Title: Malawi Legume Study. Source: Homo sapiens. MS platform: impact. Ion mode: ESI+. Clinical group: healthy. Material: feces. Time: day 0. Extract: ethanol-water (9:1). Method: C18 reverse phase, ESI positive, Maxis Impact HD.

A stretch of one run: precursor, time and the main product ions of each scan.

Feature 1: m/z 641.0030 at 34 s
272.0556 0.29, 363.9413 0.27, 390.7063 0.19, 434.5150 0.24, 459.9035 0.23
562.0009 0.27, 570.6646 0.20, 602.0209 0.99, 623.9639 0.19, 641.0026 1.00

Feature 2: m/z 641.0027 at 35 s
222.9859 0.25, 265.9439 0.32, 285.0424 0.27, 520.4555 0.29, 542.7896 0.29
562.0364 0.37, 597.4758 0.31, 602.0268 0.53, 622.0146 0.27, 641.0062 1.00

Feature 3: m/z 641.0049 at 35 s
332.9404 0.11, 340.2211 0.13, 387.4763 0.11, 538.0237 0.11, 561.9945 0.11
582.0157 0.22, 602.0185 0.31, 622.0308 0.14, 631.0039 0.13, 641.0057 1.00

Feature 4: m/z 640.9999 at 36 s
330.9431 0.20, 427.2272 0.21, 455.9815 0.22, 480.5636 0.20, 517.9991 0.41
522.8981 0.20, 582.0222 0.26, 602.0204 0.98, 603.0119 0.19, 641.0038 1.00

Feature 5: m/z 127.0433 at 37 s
84.0493 0.09, 84.9660 1.00, 98.9919 0.05, 109.0330 0.07, 127.0413 0.80

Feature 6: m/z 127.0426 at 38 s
84.9649 1.00, 99.0441 0.06, 102.9774 0.14, 114.9774 0.04, 127.0420 0.98

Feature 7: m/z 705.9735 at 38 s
582.0087 0.08, 602.0242 0.09, 603.0310 0.06, 609.0713 0.06, 622.0319 0.20
643.9341 0.08, 644.0132 1.00, 645.0258 0.15, 686.9572 0.07, 705.9835 0.59

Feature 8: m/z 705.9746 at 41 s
326.9858 0.11, 373.9688 0.13, 476.9844 0.07, 477.9181 0.09, 502.4472 0.07
602.0157 0.17, 622.0225 0.19, 644.0069 1.00, 645.0226 0.31, 705.9765 0.38

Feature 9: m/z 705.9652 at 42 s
453.9241 0.09, 494.7972 0.09, 582.0150 0.11, 601.9509 0.10, 602.0208 0.36
602.0678 0.16, 622.0427 0.17, 644.0076 1.00, 645.0027 0.20, 657.9762 0.14

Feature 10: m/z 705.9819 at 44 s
225.9659 0.08, 334.9010 0.09, 482.9543 0.10, 579.2272 0.08, 602.0291 0.17
644.0142 1.00, 645.0126 0.16, 656.4135 0.12, 657.9977 0.10, 705.9897 0.35

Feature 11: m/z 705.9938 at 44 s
219.0096 0.04, 271.0318 0.05, 382.0415 0.05, 518.8103 0.04, 591.5273 0.04
602.0128 0.15, 622.0378 0.05, 643.9157 0.05, 644.0134 1.00, 645.0065 0.14

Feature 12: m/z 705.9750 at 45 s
519.4624 0.09, 582.0207 0.21, 602.0258 0.12, 622.0111 0.10, 623.0413 0.11
641.0109 0.12, 644.0101 1.00, 645.0120 0.15, 685.9478 0.09, 705.9835 0.65

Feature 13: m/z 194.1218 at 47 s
113.9413 0.05, 119.0066 0.04, 120.0508 0.05, 135.0480 0.19, 170.9803 0.12
189.9807 0.09, 194.1205 1.00

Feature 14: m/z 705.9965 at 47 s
360.8348 0.05, 381.6515 0.06, 403.0205 0.06, 518.0073 0.06, 602.0201 0.19
602.9025 0.06, 603.0302 0.07, 622.0283 0.11, 622.7612 0.05, 644.0117 1.00

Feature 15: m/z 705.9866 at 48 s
263.9432 0.08, 434.8807 0.08, 602.0116 0.27, 622.0586 0.08, 644.0173 1.00
644.9290 0.09, 645.0063 0.23, 646.0034 0.10, 685.9629 0.12, 705.9800 0.70

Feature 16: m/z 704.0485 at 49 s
435.9841 0.07, 582.0350 0.08, 586.7234 0.07, 602.0275 0.15, 612.9750 0.07
643.8843 0.07, 643.9135 0.10, 644.0138 1.00, 645.0146 0.13, 678.0002 0.08

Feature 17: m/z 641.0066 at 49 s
236.9190 0.11, 245.9429 0.11, 310.9469 0.14, 435.7876 0.13, 455.9920 0.14
542.0039 0.11, 600.7978 0.11, 602.0250 0.56, 602.8900 0.10, 641.0059 1.00

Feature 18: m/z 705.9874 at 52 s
333.9305 0.07, 348.0657 0.07, 434.1537 0.07, 558.9316 0.07, 602.0237 0.19
622.0466 0.08, 642.9675 0.07, 644.0062 1.00, 677.9783 0.07, 705.9769 0.51

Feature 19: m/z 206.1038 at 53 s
118.0691 0.19, 132.0871 0.14, 133.0893 0.07, 144.0868 0.14, 146.0636 0.75
159.0977 0.09, 174.1310 0.06, 182.9806 0.05, 188.0741 1.00, 189.0784 0.15

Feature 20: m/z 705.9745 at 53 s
250.0558 0.10, 301.9102 0.11, 406.8826 0.11, 455.0555 0.10, 455.9903 0.11
602.0240 0.39, 643.9489 0.13, 644.0083 1.00, 645.0197 0.18, 705.9830 0.51

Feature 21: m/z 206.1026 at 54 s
118.0698 0.08, 144.0862 0.09, 146.0638 0.43, 147.0665 0.06, 159.0952 0.11
170.0631 0.05, 188.0737 1.00, 189.0771 0.11

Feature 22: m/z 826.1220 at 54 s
83.0267 0.04, 146.0599 0.09, 188.0793 0.11, 189.0828 0.07, 203.0560 0.10
205.1013 0.27, 349.9659 0.05, 606.5426 0.04, 622.0280 1.00, 623.0388 0.13

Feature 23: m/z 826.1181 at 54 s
188.0739 0.24, 203.0550 0.09, 205.0978 0.22, 206.0989 0.04, 370.9745 0.05
449.0352 0.04, 477.9908 0.05, 621.9337 0.04, 622.0265 1.00, 623.0294 0.20

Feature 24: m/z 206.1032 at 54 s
118.0705 0.12, 132.0862 0.07, 143.0768 0.04, 144.0839 0.15, 146.0649 0.31
159.0957 0.06, 188.0744 1.00, 189.0782 0.07

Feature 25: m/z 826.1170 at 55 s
146.0654 0.06, 188.0741 0.26, 205.0983 0.31, 454.0251 0.07, 504.6514 0.06
539.9993 0.08, 622.0300 1.00, 623.0314 0.23, 624.0379 0.05, 644.0101 0.06

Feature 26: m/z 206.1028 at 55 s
118.0693 0.07, 132.0845 0.05, 142.0685 0.04, 144.0847 0.13, 146.0634 0.48
159.0977 0.06, 188.0734 1.00, 189.0790 0.10

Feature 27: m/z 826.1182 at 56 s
188.0738 0.27, 205.1002 0.31, 247.9365 0.05, 331.9559 0.05, 353.9491 0.04
477.9866 0.05, 540.0000 0.07, 622.0274 1.00, 623.0320 0.10

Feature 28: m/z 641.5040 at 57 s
254.9276 0.39, 269.9459 0.39, 287.9485 0.49, 459.9865 0.39, 518.0029 0.46
582.0193 0.48, 601.9777 0.57, 602.0261 1.00, 622.0269 0.37, 641.5061 0.85

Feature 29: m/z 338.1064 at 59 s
157.1106 0.65, 219.1162 0.24, 231.1366 0.25, 312.9099 0.23, 313.1927 0.33
313.8938 0.28, 321.0287 0.27, 338.1087 1.00

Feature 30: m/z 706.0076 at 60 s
309.9514 0.09, 424.0041 0.10, 602.0149 0.09, 604.8239 0.09, 622.0372 0.22
643.0262 0.08, 644.0127 1.00, 645.0087 0.18, 657.9724 0.10, 685.9875 0.09

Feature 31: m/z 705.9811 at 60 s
88.1171 0.07, 246.9307 0.07, 473.9669 0.07, 602.0134 0.13, 622.0251 0.10
643.8888 0.08, 644.0088 1.00, 645.0237 0.17, 646.0151 0.07, 705.9798 0.47

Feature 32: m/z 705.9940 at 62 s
313.2065 0.08, 453.4598 0.09, 502.9529 0.08, 598.4737 0.09, 602.0284 0.15
622.0278 0.24, 644.0120 1.00, 645.0252 0.20, 685.9818 0.09, 705.9858 0.52

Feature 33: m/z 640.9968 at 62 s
244.9297 0.20, 246.9194 0.26, 302.9570 0.17, 329.0092 0.19, 387.4059 0.17
393.9703 0.24, 453.9963 0.18, 597.9786 0.24, 602.0143 1.00, 641.0051 0.94

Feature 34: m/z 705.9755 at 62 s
83.0248 0.06, 203.0577 0.07, 320.0272 0.07, 602.0169 0.15, 602.2973 0.07
643.9230 0.09, 644.0120 1.00, 644.9733 0.07, 645.0165 0.14, 705.9795 0.39

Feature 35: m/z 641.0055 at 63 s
184.9740 0.14, 210.9189 0.17, 255.9868 0.13, 289.9487 0.14, 345.0291 0.11
439.9700 0.14, 562.0344 0.16, 602.0233 0.68, 621.8835 0.14, 641.0108 1.00

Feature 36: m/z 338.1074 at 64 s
130.0784 0.19, 149.0192 0.24, 159.9640 0.24, 210.0783 0.18, 262.8906 0.17
303.8987 0.20, 330.1378 0.24, 331.2186 0.46, 333.0167 0.25, 338.1081 1.00

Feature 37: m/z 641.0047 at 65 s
228.9978 0.09, 255.0925 0.08, 288.9237 0.10, 350.9504 0.09, 353.9599 0.13
371.9708 0.08, 477.9768 0.11, 582.0115 0.16, 602.0219 0.53, 641.0023 1.00

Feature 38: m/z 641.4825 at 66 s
177.1636 0.16, 250.9333 0.18, 272.9147 0.16, 455.9859 0.16, 457.0414 0.17
538.0154 0.23, 597.9655 0.17, 602.0267 1.00, 617.9710 0.17, 637.9579 0.27

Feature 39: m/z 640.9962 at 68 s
147.9621 0.13, 185.9528 0.11, 212.9147 0.11, 307.9570 0.13, 459.9680 0.11
518.0092 0.15, 582.0199 0.14, 602.0238 1.00, 603.0253 0.12, 622.0385 0.12

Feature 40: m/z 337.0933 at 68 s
109.1048 0.86, 141.0189 0.71, 250.9638 0.74, 262.9651 0.83, 264.0671 0.63
265.0039 0.77, 285.9128 0.60, 294.9730 1.00, 320.2654 0.54, 334.1681 0.66

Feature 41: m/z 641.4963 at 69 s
121.0532 0.26, 259.1216 0.21, 374.9675 0.24, 455.9924 0.23, 562.0186 0.26
582.0215 0.21, 602.0261 1.00, 603.0331 0.30, 617.9336 0.27, 641.4947 0.52

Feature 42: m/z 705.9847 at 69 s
82.9478 0.08, 332.9348 0.07, 333.9685 0.06, 601.9784 0.07, 602.0156 0.31
622.0312 0.11, 644.0071 1.00, 644.9990 0.06, 677.9954 0.12, 705.9814 0.35

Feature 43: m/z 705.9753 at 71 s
84.9674 0.05, 277.2462 0.07, 295.1282 0.05, 393.0577 0.05, 602.0246 0.15
602.9815 0.05, 644.0100 1.00, 645.0189 0.21, 646.0751 0.07, 705.9800 0.36

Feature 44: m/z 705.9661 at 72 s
178.0057 0.09, 252.0994 0.10, 351.7987 0.07, 389.1012 0.08, 398.1752 0.06
602.0178 0.28, 622.0336 0.11, 644.0094 1.00, 644.1326 0.10, 645.0261 0.09

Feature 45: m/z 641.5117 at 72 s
206.0258 0.15, 316.9479 0.16, 330.9413 0.15, 456.0154 0.20, 497.9991 0.18
518.0086 0.20, 582.0135 0.27, 602.0173 1.00, 622.0999 0.19, 631.0037 0.15

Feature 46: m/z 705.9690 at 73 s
582.9005 0.04, 602.0193 0.15, 605.0609 0.05, 622.0264 0.08, 641.0074 0.05
644.0095 1.00, 644.9514 0.05, 645.0100 0.13, 682.5298 0.06

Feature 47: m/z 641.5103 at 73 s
243.9918 0.17, 245.9643 0.15, 309.9509 0.31, 329.9655 0.21, 373.9623 0.18
403.9520 0.19, 532.8935 0.16, 542.0013 0.26, 602.0248 1.00, 603.0235 0.30

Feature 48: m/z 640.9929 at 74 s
308.9957 0.33, 346.8187 0.28, 350.8844 0.23, 537.5013 0.33, 582.0200 0.21
583.0212 0.23, 602.0262 1.00, 603.0061 0.21, 619.9485 0.26, 637.9782 0.22

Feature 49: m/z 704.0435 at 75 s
328.6678 0.11, 470.5630 0.07, 582.0153 0.08, 602.0247 0.16, 602.9496 0.08
622.0209 0.12, 643.9454 0.11, 644.0071 1.00, 645.0099 0.13, 699.0128 0.09

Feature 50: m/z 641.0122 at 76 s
216.9360 0.17, 249.9001 0.23, 250.9330 0.17, 359.8477 0.17, 366.9648 0.18
479.9883 0.21, 540.0120 0.27, 582.0016 0.24, 602.0195 1.00, 603.0316 0.18

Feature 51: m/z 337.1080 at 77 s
118.9282 0.11, 209.0763 0.07, 267.1317 0.06, 287.1840 0.08, 304.9250 0.07
311.1837 0.07, 313.2036 0.07, 314.8355 0.07, 332.2249 0.08, 337.1061 1.00

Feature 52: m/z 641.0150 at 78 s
228.9235 0.32, 236.9640 0.23, 455.9896 0.34, 520.0092 0.23, 522.0035 0.23
539.9865 0.26, 542.0065 0.40, 582.0222 0.24, 601.9646 0.28, 602.0176 1.00

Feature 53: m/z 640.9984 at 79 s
267.9534 0.15, 289.9425 0.14, 416.9039 0.15, 462.9331 0.13, 508.5670 0.15
522.0110 0.19, 601.9880 0.35, 602.0298 0.45, 637.9326 0.13, 641.0026 1.00

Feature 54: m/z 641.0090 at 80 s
234.8651 0.10, 352.9927 0.10, 409.9425 0.14, 521.9998 0.11, 540.0012 0.15
548.0829 0.10, 562.0172 0.17, 602.0197 0.39, 621.9453 0.10, 641.0095 1.00

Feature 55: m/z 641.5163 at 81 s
455.9810 0.22, 477.9887 0.15, 549.3745 0.17, 563.4991 0.19, 582.0081 0.16
602.0217 1.00, 603.0171 0.13, 604.0589 0.12, 619.6513 0.14, 639.9855 0.16

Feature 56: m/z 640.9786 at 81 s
287.9503 0.22, 301.2387 0.19, 311.9344 0.15, 395.3318 0.16, 413.4595 0.15
541.1695 0.18, 582.0146 0.34, 602.0206 1.00, 603.0208 0.16, 617.9635 0.16

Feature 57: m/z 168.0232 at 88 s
84.9654 1.00, 102.9770 0.05, 103.1348 0.04, 116.9650 0.05, 125.9910 0.19
127.0607 0.07, 139.0016 0.05, 143.9991 0.26, 157.0260 0.07, 162.0099 0.14

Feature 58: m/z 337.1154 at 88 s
180.9658 0.06, 210.0441 0.14, 254.0431 0.09, 273.0373 0.08, 308.0103 0.09
313.2138 0.08, 327.1747 0.10, 327.9937 0.06, 330.9301 0.10, 337.1119 1.00

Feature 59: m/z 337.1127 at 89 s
143.9892 0.93, 199.0642 0.64, 216.9305 0.68, 222.0767 0.71, 247.0855 0.75
264.9312 0.68, 290.0639 0.89, 295.0125 0.89, 314.2175 0.68, 323.9734 1.00

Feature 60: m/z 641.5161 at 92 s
226.0128 0.20, 244.9274 0.23, 384.8268 0.20, 403.8780 0.17, 457.9811 0.19
534.8605 0.17, 562.0182 0.17, 602.0253 1.00, 603.0267 0.22, 641.5106 0.23
